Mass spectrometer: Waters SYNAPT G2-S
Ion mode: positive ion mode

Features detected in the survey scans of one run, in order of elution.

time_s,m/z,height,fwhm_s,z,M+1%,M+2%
153,524.557,4.4e2,12,-,-,-
153,791.571,4.3e2,12,-,-,-
154,608.055,2.0e3,10,-,-,-
154,472.552,2.0e3,13,-,-,-
154,821.067,1.7e3,9,-,-,-
154,179.040,1.5e3,13,-,-,-
154,603.062,1.4e3,10,-,-,-
154,285.045,1.2e3,15,-,-,-
154,495.060,1.0e3,13,1,47,-
154,311.547,9.5e2,10,-,-,-
154,151.094,9.2e2,15,-,-,-
154,730.730,8.0e2,7,-,-,-
154,794.564,6.8e2,8,1,61,-
154,449.046,6.7e2,7,-,-,-
154,525.555,6.4e2,8,-,-,-
154,313.543,6.3e2,9,-,-,-
154,658.063,5.8e2,15,1,50,-
154,505.047,5.7e2,14,-,-,-
154,641.059,5.2e2,12,-,-,-
154,793.567,5.1e2,16,-,-,-
154,792.566,4.8e2,12,-,-,-
154,314.543,4.1e2,8,-,-,-
156,471.554,2.1e3,12,-,-,-
156,711.065,2.0e3,13,-,-,-
156,447.049,1.9e3,14,-,-,-
156,712.064,1.9e3,14,-,-,-
156,342.043,1.8e3,13,-,-,-
156,473.551,1.8e3,14,-,-,-
156,442.057,1.8e3,14,1,48,-
156,450.045,1.7e3,11,-,-,-
156,609.054,1.6e3,12,1,46,-
156,551.058,1.6e3,13,-,-,-
156,819.069,1.4e3,10,-,-,-
156,395.046,1.1e3,14,-,-,-
156,339.047,1.1e3,11,-,-,-
156,823.063,1.1e3,8,-,-,-
156,312.546,9.1e2,12,-,-,-
156,556.051,9.0e2,10,-,-,-
156,821.731,8.4e2,10,-,-,-
156,820.401,8.3e2,10,-,-,-
